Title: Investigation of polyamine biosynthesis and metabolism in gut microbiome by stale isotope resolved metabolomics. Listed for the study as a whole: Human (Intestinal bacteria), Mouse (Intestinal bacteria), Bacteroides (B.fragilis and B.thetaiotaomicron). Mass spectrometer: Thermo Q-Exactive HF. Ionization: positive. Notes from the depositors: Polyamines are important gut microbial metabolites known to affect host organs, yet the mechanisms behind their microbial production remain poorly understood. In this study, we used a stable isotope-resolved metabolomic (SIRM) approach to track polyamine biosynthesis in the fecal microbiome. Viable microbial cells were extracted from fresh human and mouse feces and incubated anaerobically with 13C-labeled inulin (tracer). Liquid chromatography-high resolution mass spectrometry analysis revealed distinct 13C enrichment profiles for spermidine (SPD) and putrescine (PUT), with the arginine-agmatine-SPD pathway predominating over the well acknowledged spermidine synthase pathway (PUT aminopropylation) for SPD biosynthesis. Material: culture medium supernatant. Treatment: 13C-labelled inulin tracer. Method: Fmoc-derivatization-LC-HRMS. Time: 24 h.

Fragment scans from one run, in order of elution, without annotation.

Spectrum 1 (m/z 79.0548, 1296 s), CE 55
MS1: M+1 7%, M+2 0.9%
50.0160(2), 51.0238(3), 53.0395(32), 54.0428(1)
55.0187(2), 57.9356(1), 61.0115(1), 63.9985(4)
77.0392(4), 79.0549(100)

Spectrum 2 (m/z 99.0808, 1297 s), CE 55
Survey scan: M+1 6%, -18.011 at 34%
53.9485(92), 54.5353(75), 65.7634(100), 70.7254(93)
73.0400(89), 85.1285(96), 88.2205(92), 97.3949(100)

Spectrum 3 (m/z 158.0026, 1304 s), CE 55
51.7825(83), 52.6355(73), 57.0213(77), 67.3977(71)
87.6385(100), 88.4683(79)

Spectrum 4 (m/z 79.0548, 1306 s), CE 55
52.5491(81), 53.4889(83), 54.4313(95), 64.4151(100)
72.5458(89)

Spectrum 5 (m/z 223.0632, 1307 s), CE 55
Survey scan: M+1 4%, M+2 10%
61.0111(3), 72.0892(2), 73.0474(29), 79.0548(2)
91.0580(41), 121.0649(3), 149.0232(3), 165.9783(2)
169.0343(10), 171.0131(2), 192.9773(3), 196.9752(3)
201.0416(2), 207.0306(10), 209.0112(100), 210.0114(18)
214.9849(5)

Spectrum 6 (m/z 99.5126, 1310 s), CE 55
52.7132(100), 91.3476(88)

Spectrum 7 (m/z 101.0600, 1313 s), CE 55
52.2296(83), 54.3099(81), 58.7122(87), 64.7859(88)
75.8648(93), 80.4768(92), 80.5386(95), 80.8935(96)
80.9768(100)

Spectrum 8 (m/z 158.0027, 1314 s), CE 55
55.9352(73), 71.9299(9), 72.9377(29), 78.9975(12)
90.9480(24), 95.0494(4), 97.0079(100), 106.9920(8)
107.9505(6), 108.9583(8), 113.9637(5), 120.0235(9)
125.0024(25), 125.9609(10), 128.9506(8), 131.9740(2)
135.9449(3), 146.9610(7)

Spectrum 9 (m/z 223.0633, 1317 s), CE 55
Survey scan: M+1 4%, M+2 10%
50.8534(69), 57.7025(75), 66.6695(82), 70.5221(75)
95.5661(89), 133.2405(100), 199.2293(86), 213.7368(90)

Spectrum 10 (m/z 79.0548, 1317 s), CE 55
51.0238(5), 53.0394(35), 55.0187(2), 77.0391(4)
79.0548(100)

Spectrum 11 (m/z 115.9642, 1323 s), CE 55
55.0551(14), 57.9356(6), 59.0499(7), 62.9904(3)
70.0658(5), 72.9378(3), 73.9303(4), 74.9381(9)
75.0267(19), 75.9257(3), 78.9975(3), 81.0007(6)
88.0761(3), 92.9485(9), 93.0370(100), 94.0358(3)
97.0079(40), 110.9587(3)

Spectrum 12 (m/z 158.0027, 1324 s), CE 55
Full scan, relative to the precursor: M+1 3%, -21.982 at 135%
55.9352(86), 60.9873(4), 71.9299(9), 72.9378(44)
78.9976(32), 89.9404(6), 90.9481(15), 95.0494(4)
97.0080(100), 106.9921(25), 107.9506(8), 113.9638(4)
120.0235(3), 125.0025(46), 125.9610(6), 128.9507(17)
135.9454(6), 146.9615(8)

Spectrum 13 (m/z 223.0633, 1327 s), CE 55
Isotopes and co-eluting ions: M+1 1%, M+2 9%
55.9352(5), 73.0474(20), 79.0215(5), 81.0008(5)
91.0578(100), 92.0563(3), 93.0370(8), 93.0702(7)
114.0734(11), 151.0235(4), 155.9745(4), 169.0343(18)
171.0135(5), 190.9987(6), 207.0313(16), 209.0108(33)
210.0106(4), 214.9854(12)

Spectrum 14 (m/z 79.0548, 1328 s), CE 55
50.0159(1), 51.0238(4), 53.0395(34), 54.0428(1)
55.0187(2), 63.9985(2), 72.9378(1), 77.0392(4)
79.0548(100)

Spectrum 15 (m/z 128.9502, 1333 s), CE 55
55.5230(72), 58.4169(84), 62.4764(100), 75.3877(77)
81.3604(82), 82.7277(77), 107.3101(78)

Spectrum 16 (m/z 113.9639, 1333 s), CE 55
52.3230(77), 52.4907(73), 55.6471(79), 60.4168(82)
60.4579(72), 60.5785(81), 79.7012(87), 79.7066(98)
94.0367(93), 102.6886(87), 104.7213(100)

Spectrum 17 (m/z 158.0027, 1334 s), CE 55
55.5775(78), 68.8331(85), 75.2394(97), 121.8330(97)
139.2227(98), 144.6470(100)

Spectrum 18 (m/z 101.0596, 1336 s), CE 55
84.1792(100)

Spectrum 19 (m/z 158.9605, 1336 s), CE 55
60.1120(69), 66.4008(85), 69.7212(86), 127.1799(90)
141.1268(84), 142.5215(100)

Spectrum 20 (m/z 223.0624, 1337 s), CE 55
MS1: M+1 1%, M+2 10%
55.9352(4), 73.0474(22), 79.0215(5), 81.0007(4)
91.0578(100), 92.0564(4), 93.0370(8), 93.0701(7)
114.0734(12), 151.0236(4), 169.0344(19), 171.0137(4)
190.9986(6), 196.9751(4), 207.0310(17), 209.0109(38)
210.0104(5), 214.9854(11)

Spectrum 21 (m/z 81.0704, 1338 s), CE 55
50.1640(82), 54.3224(89), 67.5518(87), 67.9543(100)
70.3039(96), 78.6859(86)

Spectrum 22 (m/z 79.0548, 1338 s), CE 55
51.0237(1), 53.0394(26), 54.0428(1), 55.0187(2)
57.9356(1), 61.0114(1), 63.9985(3), 74.9381(1)
77.0392(5), 79.0548(100)

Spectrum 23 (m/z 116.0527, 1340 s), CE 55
52.9682(93), 60.0245(89), 60.0563(85), 67.0436(85)
71.0064(92), 74.0529(90), 78.0611(95), 78.9106(90)
79.0385(87), 80.0856(92), 83.0479(91), 96.9434(97)
102.0170(92), 102.0509(83), 109.1362(86), 109.9305(100)
112.1235(93), 113.8664(85)

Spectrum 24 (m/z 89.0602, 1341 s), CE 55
50.5294(98), 61.7345(95), 70.2454(90), 78.7898(95)
81.0730(100)

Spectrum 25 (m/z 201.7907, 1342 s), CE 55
50.8283(61), 64.7957(79), 77.2758(78), 79.3929(81)
98.5174(100), 149.7118(72)

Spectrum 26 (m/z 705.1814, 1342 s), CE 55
73.0764(89), 369.9405(100), 450.0328(83), 514.5294(86)
527.1545(91)

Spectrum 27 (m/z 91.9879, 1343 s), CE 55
72.2327(74), 79.2930(76), 91.9868(100)

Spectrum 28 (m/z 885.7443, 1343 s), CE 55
65.5830(71), 66.2806(71), 120.2642(73), 158.3643(70)
245.1532(77), 276.0291(83), 783.7827(100)

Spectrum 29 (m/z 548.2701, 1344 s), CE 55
53.0785(79), 170.7996(88), 182.0537(94), 520.5541(100)

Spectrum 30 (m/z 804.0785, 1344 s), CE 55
104.9022(85), 222.7541(93), 691.5547(100), 795.2070(96)
